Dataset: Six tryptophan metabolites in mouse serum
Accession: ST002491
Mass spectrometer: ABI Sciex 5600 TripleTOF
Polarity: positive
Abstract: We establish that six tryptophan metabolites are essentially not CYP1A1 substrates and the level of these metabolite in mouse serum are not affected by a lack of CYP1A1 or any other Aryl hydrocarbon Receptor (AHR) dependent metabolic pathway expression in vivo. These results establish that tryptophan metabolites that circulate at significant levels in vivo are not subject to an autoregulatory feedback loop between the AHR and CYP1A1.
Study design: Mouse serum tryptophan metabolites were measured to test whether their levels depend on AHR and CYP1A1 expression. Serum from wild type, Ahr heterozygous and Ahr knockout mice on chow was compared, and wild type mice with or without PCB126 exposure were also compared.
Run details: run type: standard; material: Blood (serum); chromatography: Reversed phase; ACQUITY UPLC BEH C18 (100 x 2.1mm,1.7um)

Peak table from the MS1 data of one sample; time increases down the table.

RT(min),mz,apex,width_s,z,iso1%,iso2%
7.84,352.2375,9.2e1,48,-,-,-
7.84,87.9366,7.5e1,81,-,-,-
7.88,211.0949,2.2e2,43,-,-,-
7.88,229.1403,1.9e2,21,-,-,-
7.88,221.1147,1.2e2,33,-,-,-
7.88,368.2659,1.1e2,19,-,-,-
7.88,511.3472,8.2e1,17,-,-,-
7.88,185.9204,5.3e1,12,-,-,-
7.96,204.0956,1.1e2,12,-,-,-
7.96,309.1351,9.8e1,10,-,-,-
7.96,181.0839,6.3e1,19,-,-,-
7.96,184.9247,6.0e1,31,-,-,-
8.00,199.0944,5.9e2,43,-,-,-
8.00,249.1847,1.7e2,48,-,-,-
8.00,484.3523,1.5e2,33,-,-,-
8.00,267.1240,1.3e2,26,-,-,-
8.00,140.9612,1.1e2,21,-,-,-
8.00,171.0639,1.1e2,24,-,-,-
8.00,414.2689,1.1e2,26,-,-,-
8.00,182.9860,1.0e2,24,-,-,-
8.00,158.1553,1.0e2,24,-,-,-
8.00,150.1273,9.0e1,69,-,-,-
8.00,277.1430,8.8e1,21,-,-,-
8.00,237.8632,8.8e1,38,-,-,-
8.00,178.1229,6.2e1,57,-,-,-
8.04,241.1068,2.0e2,14,-,-,-
8.04,225.9120,1.9e2,19,-,-,-
8.04,313.1431,1.8e2,48,-,-,-
8.04,253.1802,1.5e2,24,-,-,-
8.04,355.0703,1.4e2,12,-,-,-
8.04,239.1253,1.3e2,102,-,-,-
8.04,357.1927,1.3e2,14,-,-,-
8.04,230.8909,1.1e2,57,-,-,-
8.04,302.1674,9.7e1,31,-,-,-
8.04,103.9558,9.5e1,19,-,-,-
8.04,505.3363,7.3e1,14,-,-,-
8.04,286.1391,7.0e1,12,-,-,-
8.04,184.8859,7.0e1,36,-,-,-
8.04,167.0687,6.0e1,31,-,-,-
8.04,150.9309,4.6e1,17,-,-,-
8.08,163.1329,3.6e2,7,-,-,-
8.08,322.1325,2.1e2,21,-,-,-
8.08,247.0890,9.5e1,21,-,-,-
8.08,169.0863,6.6e1,19,-,-,-
8.12,759.5729,1.5e2,12,-,-,-
8.16,372.1030,2.3e2,31,-,-,-
8.16,418.2486,1.2e2,17,-,-,-
8.16,453.3074,1.2e2,19,-,-,-
8.16,221.1534,1.0e2,83,-,-,-
8.16,223.9907,9.5e1,31,-,-,-
8.16,211.1333,7.9e1,21,-,-,-
8.16,70.9908,6.9e1,24,-,-,-
8.16,141.0915,6.4e1,31,-,-,-
8.20,371.3158,3.2e2,17,-,-,-
8.20,275.8913,2.1e2,14,-,-,-
8.20,275.1627,2.1e2,12,-,-,-
8.20,387.2003,2.1e2,12,-,-,-
8.20,384.3054,1.8e2,12,-,-,-
8.20,251.1856,1.7e2,48,-,-,-
8.20,112.0053,1.3e2,12,-,-,-
8.20,160.9653,1.1e2,10,-,-,-
8.20,79.0212,1.0e2,12,-,-,-
8.20,115.9405,1.0e2,10,-,-,-
8.20,181.9260,9.5e1,62,-,-,-
8.20,239.1622,5.4e1,21,-,-,-
8.24,69.0085,7.1e1,31,-,-,-
8.28,218.2116,6.7e2,7,-,-,-
8.28,205.0837,7.6e1,24,-,-,-
8.32,179.1054,1.6e2,38,-,-,-
8.36,517.2975,1.7e2,24,-,-,-
8.36,130.1589,1.4e2,17,-,-,-
8.36,193.0831,1.0e2,14,-,-,-
8.36,195.0986,9.6e1,33,-,-,-
8.36,481.2645,7.9e1,12,-,-,-
8.36,119.0868,7.5e1,48,-,-,-
8.36,91.0534,4.1e1,24,-,-,-
8.40,163.0763,2.0e2,36,-,-,-
8.40,313.1437,2.0e2,12,-,-,-
8.40,228.0902,2.0e2,19,-,-,-
8.40,426.3117,2.0e2,12,-,-,-
8.40,371.1678,1.8e2,21,-,-,-
8.40,125.0944,1.8e2,12,-,-,-
8.40,305.1590,1.7e2,36,-,-,-
8.40,193.1223,1.3e2,24,-,-,-
8.40,396.2604,1.1e2,26,-,-,-
8.40,172.9575,1.0e2,40,-,-,-
8.40,393.2114,9.4e1,55,-,-,-
8.40,243.8848,9.2e1,24,-,-,-
8.40,109.1007,8.6e1,26,-,-,-
8.40,300.1525,6.2e1,14,-,-,-
8.44,321.1315,1.1e3,10,-,-,-
8.44,437.2382,1.0e2,29,-,-,-
8.44,278.8954,6.7e1,33,-,-,-
8.44,174.9541,6.0e1,29,-,-,-
8.48,265.0360,1.1e3,7,-,-,-
8.48,225.0433,8.7e2,7,-,-,-
8.48,140.9977,1.4e2,19,-,-,-
8.52,329.1578,3.4e2,21,-,-,-
8.52,161.0955,3.4e2,10,-,-,-
8.52,258.1406,7.6e1,24,-,-,-
8.52,325.1653,6.4e1,14,-,-,-
8.52,345.1837,5.3e1,12,-,-,-
8.52,141.9353,5.2e1,17,-,-,-
8.55,279.1576,1.5e2,31,-,-,-
8.55,445.2777,1.4e2,40,-,-,-
8.55,360.2091,8.7e1,21,-,-,-
8.55,191.9358,8.4e1,19,-,-,-
8.55,519.1430,7.8e1,14,-,-,-
8.55,357.1513,7.6e1,36,-,-,-
8.55,296.1560,6.6e1,17,-,-,-
8.55,295.8968,5.2e1,19,-,-,-
8.55,94.9654,4.5e1,21,-,-,-
8.59,349.1915,3.3e2,14,-,-,-
8.59,171.9921,2.6e2,12,-,-,-
8.59,287.1456,2.2e2,14,-,-,-
8.59,279.0942,2.1e2,48,-,-,-
8.59,327.1795,2.0e2,40,-,-,-
8.59,397.1863,1.7e2,14,-,-,-
8.59,77.9983,1.6e2,12,-,-,-
8.59,314.9047,1.5e2,12,-,-,-
8.59,309.1682,1.5e2,12,-,-,-
8.59,297.1326,1.5e2,17,-,-,-
8.59,269.0760,1.4e2,19,-,-,-
8.59,348.8896,1.3e2,7,-,-,-
8.59,283.1149,1.2e2,24,-,-,-
8.59,191.1061,1.1e2,14,-,-,-
8.59,209.1166,9.2e1,24,-,-,-
8.59,410.2807,8.6e1,36,-,-,-
8.59,134.0815,8.2e1,45,-,-,-
8.59,169.1232,6.7e1,19,-,-,-
8.63,236.1680,8.7e2,12,1,19,-
8.63,336.1307,1.6e2,52,-,-,-
8.67,233.0787,5.9e2,10,-,-,-
8.67,229.1426,2.2e2,17,-,-,-
8.67,294.8641,1.4e2,19,-,-,-
8.67,151.1118,8.9e1,40,-,-,-
8.67,141.0702,7.9e1,26,-,-,-
8.67,367.2089,6.5e1,17,-,-,-
8.71,69.0121,1.2e2,69,-,-,-
8.71,149.0600,7.2e1,10,-,-,-
8.75,202.2162,1.1e3,7,-,-,-
8.75,295.1535,2.5e2,36,-,-,-
8.75,316.1820,1.9e2,14,-,-,-
8.75,459.2578,1.7e2,33,-,-,-
8.75,281.1388,1.4e2,17,-,-,-
8.75,369.1955,1.3e2,24,-,-,-
8.75,295.8526,1.2e2,38,-,-,-
8.75,437.2345,1.2e2,29,-,-,-
8.75,533.3313,1.1e2,21,-,-,-
8.75,442.3392,1.0e2,24,-,-,-
8.75,307.1540,9.4e1,17,-,-,-
8.75,155.0027,9.0e1,10,-,-,-
8.75,315.1414,8.5e1,33,-,-,-
8.75,476.3037,7.9e1,26,-,-,-
8.75,277.1018,7.0e1,19,-,-,-
8.75,277.1446,6.6e1,19,-,-,-
8.75,56.9414,5.5e1,17,-,-,-
8.79,68.9932,4.7e2,266,-,-,-
8.79,475.2876,3.4e2,10,-,-,-
8.79,357.1899,3.0e2,10,-,-,-
8.79,547.3449,2.8e2,14,-,-,-
8.79,211.1306,2.3e2,7,-,-,-
8.79,209.9361,2.3e2,10,-,-,-
8.79,426.3106,2.2e2,14,-,-,-
8.79,187.9239,2.0e2,14,-,-,-
8.79,309.1309,1.6e2,55,-,-,-
8.79,148.9321,1.6e2,10,-,-,-
8.79,387.1976,1.5e2,12,-,-,-
8.79,198.9390,1.5e2,21,-,-,-
8.79,183.0629,1.3e2,19,-,-,-
8.79,120.9659,1.2e2,31,-,-,-
8.79,197.1155,9.2e1,55,-,-,-
8.79,165.0892,8.8e1,33,-,-,-
8.79,54.4964,8.7e1,38,-,-,-
8.79,272.1556,8.7e1,67,-,-,-
8.79,339.1804,7.3e1,17,-,-,-
8.79,525.3617,7.0e1,24,-,-,-
8.83,373.1849,2.5e2,21,-,-,-
8.91,121.9679,5.9e1,21,-,-,-
8.95,371.3151,2.1e2,14,-,-,-
8.95,279.1562,1.2e2,14,-,-,-
8.95,223.1307,1.2e2,26,-,-,-
8.95,205.0854,1.0e2,48,-,-,-
8.95,160.9606,1.0e2,21,-,-,-
8.95,310.2290,9.1e1,17,-,-,-
8.95,293.1361,7.8e1,29,-,-,-
8.95,249.1826,7.8e1,10,-,-,-
8.95,181.0842,5.9e1,33,-,-,-
8.99,313.9070,5.0e2,10,-,-,-
8.99,245.0990,2.5e2,12,-,-,-
8.99,373.0969,2.4e2,26,-,-,-
8.99,227.1256,2.3e2,14,-,-,-
8.99,337.2220,2.3e2,12,-,-,-
8.99,201.0730,2.2e2,14,-,-,-
8.99,337.1643,2.1e2,21,-,-,-
8.99,139.9877,2.0e2,12,-,-,-
8.99,117.9586,2.0e2,10,-,-,-
8.99,91.5047,1.9e2,14,-,-,-
8.99,425.3116,1.9e2,33,-,-,-
8.99,453.3067,1.9e2,10,-,-,-
